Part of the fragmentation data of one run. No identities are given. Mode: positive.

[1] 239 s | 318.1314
strong (>30%): 227.070 171.055
medium (5-30%): 303.328 274.142 272.134 208.057

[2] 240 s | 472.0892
strong (>30%): 301.983 74.097
medium (5-30%): 303.328 283.972 57.070
weak (<5%): 359.049 60.074 60.070

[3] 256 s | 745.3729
strong (>30%): 355.202 144.081
medium (5-30%): 212.128
weak (<5%): 224.128

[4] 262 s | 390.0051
strong (>30%): 390.005 292.988 213.982
medium (5-30%): 310.999 303.318 195.973 66.044 55.019

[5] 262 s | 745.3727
strong (>30%): 355.201 144.081
medium (5-30%): 212.128

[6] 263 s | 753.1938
strong (>30%): 355.201 144.081
medium (5-30%): 303.336 224.128 212.128
weak (<5%): 384.671 355.159 304.674 258.957 129.154 97.915 53.904

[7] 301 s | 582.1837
strong (>30%): 171.055
medium (5-30%): 286.082 218.937
weak (<5%): 451.118

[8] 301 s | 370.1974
strong (>30%): 74.097
medium (5-30%): 303.341 257.036 164.034 136.039 134.081 116.071 57.071
weak (<5%): 310.160 185.026 181.018 73.882

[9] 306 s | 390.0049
strong (>30%): 390.005 292.988 213.983
medium (5-30%): 310.999 195.971 55.018
weak (<5%): 355.215 251.997 199.896 171.997

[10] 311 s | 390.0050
strong (>30%): 390.004 292.989 213.983
medium (5-30%): 310.999 251.996 195.972 55.019
weak (<5%): 264.992

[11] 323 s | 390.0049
strong (>30%): 390.005 292.989 213.982
medium (5-30%): 310.999 251.999 195.972 55.019
weak (<5%): 303.321 266.984 264.993 227.931 119.990

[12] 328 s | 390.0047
strong (>30%): 390.005 292.988 213.983
medium (5-30%): 310.999 303.342 292.951 251.997 195.972 55.019
weak (<5%): 303.309 264.993 240.993 205.800 197.988 120.945 98.956 77.044 55.953

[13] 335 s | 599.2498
strong (>30%): 599.250
medium (5-30%): 555.224 475.127 466.175 332.151 331.146 305.128 303.345 286.942 261.141 217.043 217.017 102.857
weak (<5%): 186.165 91.105 90.025

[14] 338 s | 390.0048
strong (>30%): 390.005 292.988 213.983
medium (5-30%): 310.999 303.341 251.998 213.960 195.972 55.019
weak (<5%): 342.255 303.309 259.803 102.130

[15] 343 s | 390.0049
strong (>30%): 390.004 292.988 213.982
medium (5-30%): 310.999 303.311 195.972 55.019
weak (<5%): 343.882 252.000 168.871 101.951

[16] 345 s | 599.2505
strong (>30%): 599.250
medium (5-30%): 581.238 555.223 497.194 471.179 466.177 406.158 394.155 331.143 234.128 219.152
weak (<5%): 495.205 439.188 438.181 422.186 331.102 306.989 305.128 273.139 273.100 261.139 237.129 235.135 222.969 146.023 141.065

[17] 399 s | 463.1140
strong (>30%): 347.055 319.061
medium (5-30%): 376.080 351.050 301.050 291.065 273.056
weak (<5%): 347.105 245.061

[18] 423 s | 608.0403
strong (>30%): 354.989 330.990 326.995 312.979 311.000
medium (5-30%): 358.984 353.995 340.974 329.994 325.997 299.000 288.980 234.968
weak (<5%): 354.939 310.003 268.990

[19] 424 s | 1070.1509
strong (>30%): 563.042
medium (5-30%): 581.052 358.985 340.974 330.990 326.995 312.979
weak (<5%): 299.000 288.979 252.980 234.969

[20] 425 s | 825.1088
strong (>30%): 589.062 353.014 307.008
medium (5-30%): 571.048 335.003 303.331 255.065
weak (<5%): 629.665 78.955

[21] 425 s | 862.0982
strong (>30%): 354.990 330.990 326.995 312.980 311.000
medium (5-30%): 358.984
weak (<5%): 234.268 62.924 60.942

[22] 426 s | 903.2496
strong (>30%): 589.061 353.013
medium (5-30%): 903.249 571.047 335.002 307.008 303.340 219.195
weak (<5%): 542.435 460.247 436.743 335.048

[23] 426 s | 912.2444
strong (>30%): 343.998 326.995
medium (5-30%): 435.016 407.022 356.107 341.982 338.097 330.990 325.987 312.980 303.335 301.988 297.993 283.976 250.963 55.935
weak (<5%): 420.999 359.993 357.117 343.951 313.988 268.974 267.967 234.968 181.966

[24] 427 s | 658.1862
strong (>30%): 343.998 326.995 297.994 217.105
medium (5-30%): 612.415 435.013 407.020 381.065 359.991 356.109 341.981 330.992 327.965 325.988 313.982 312.979 303.320 301.986 299.000 283.976 277.946 269.982 268.977 267.966 253.048 250.963 234.968 55.935
weak (<5%): 181.965

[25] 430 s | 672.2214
strong (>30%): 346.038 329.011 301.016
medium (5-30%): 426.064 344.021 303.032 302.024 248.095 222.115 220.098
weak (<5%): 328.013 300.016 287.000 271.988 259.989 221.106 219.092

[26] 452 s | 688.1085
strong (>30%): 100.076
medium (5-30%): 303.337 298.084 268.002 229.049 199.039 185.060
weak (<5%): 430.149 283.062 269.012 154.064

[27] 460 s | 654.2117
strong (>30%): 426.063 329.011 301.016 248.095
medium (5-30%): 398.069 344.023 302.024 291.172 273.969 220.101 219.190 209.128 181.134 70.066
weak (<5%): 444.065 424.045 328.013 299.019 219.093 211.144 207.068 192.878 153.140 88.059

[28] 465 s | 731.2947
strong (>30%): 76.076
medium (5-30%): 303.327 59.074 58.066
weak (<5%): 385.046

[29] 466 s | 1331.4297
strong (>30%): 370.035 368.037
medium (5-30%): 814.041 746.340 678.205 676.211 635.167 633.159 376.182 374.170 369.040 348.189 326.993 303.321 277.112 257.318 219.189 219.166 138.053

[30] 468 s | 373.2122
strong (>30%): 74.097
medium (5-30%): 303.352 303.316 287.008 285.009 122.060 105.034 91.059 73.048 57.071
weak (<5%): 270.978 270.881 233.824 198.242

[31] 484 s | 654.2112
strong (>30%): 348.049 347.040 346.035 331.019 330.014 329.010 303.029 302.020 301.016
medium (5-30%): 428.073 385.038 345.026 344.022 305.008 304.033 291.171 287.982 286.998 259.990 249.098 248.095 223.116 222.114 221.106 220.099 219.175 211.145 207.068 181.134
weak (<5%): 600.933 427.066 277.016 266.984 250.102 206.060 70.066

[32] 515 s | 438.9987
strong (>30%): 438.999 355.961
medium (5-30%): 411.003 384.990 368.994 362.890 360.999 359.994 342.991 341.982 337.976 303.322 219.184 219.159 126.897
weak (<5%): 364.836 68.078

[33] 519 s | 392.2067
strong (>30%): 74.097
medium (5-30%): 319.117 251.091 181.049 165.055 109.065 69.034 57.071

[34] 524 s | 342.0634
strong (>30%): 258.042 70.038 69.034
medium (5-30%): 303.320 300.051 270.043 257.039 243.021 232.028 231.022 219.167 206.109 111.045 56.902
weak (<5%): 264.899 217.177 91.057 76.047

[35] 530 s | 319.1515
strong (>30%): 251.091 181.049 165.055 69.034
medium (5-30%): 303.339 201.125 171.055
weak (<5%): 303.304 301.143 287.091 275.160 259.097 257.151 228.074 223.096 141.016

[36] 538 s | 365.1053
strong (>30%): 297.079 227.037 165.055 69.034
medium (5-30%): 333.078 323.095 303.335 303.302 282.056 269.084 212.015 159.998 126.913 85.066 56.050

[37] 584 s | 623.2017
strong (>30%): 375.061 271.130
medium (5-30%): 557.881 475.217 469.668 303.339 303.305 213.925 53.987

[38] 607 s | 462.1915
strong (>30%): 389.102 255.065 74.097
medium (5-30%): 303.347 303.313 262.186 107.050 76.076 57.070

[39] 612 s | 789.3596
strong (>30%): 789.359
medium (5-30%): 571.949 435.203 267.239 251.157 219.158 99.093
weak (<5%): 76.909 70.002 63.088

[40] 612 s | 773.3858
strong (>30%): 773.385 419.226
medium (5-30%): 743.374 602.295 572.283 248.137 247.105
weak (<5%): 755.372 506.258 488.251 476.250 417.213 401.218 349.153 322.175 317.160 305.160 218.095 218.068 205.095 138.053 85.935 85.929

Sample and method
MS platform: Q Exactive HF
Study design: A mixture of known natural products was analysed to compare data-dependent MS/MS acquisition with all-ion fragmentation on the same instrument. The runs differ only in acquisition mode.
Preparation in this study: Mixture of known natural product standards analysed on a Q Exactive HF with DDA MS/MS or all-ion fragmentation.
Run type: standard
Method: data dependent acquisition MS/MS (DDA), Q Exactive HF
Material: mixture of known natural products
Data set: DDA MS/MS and AIF of a mixture of known Natural Products.
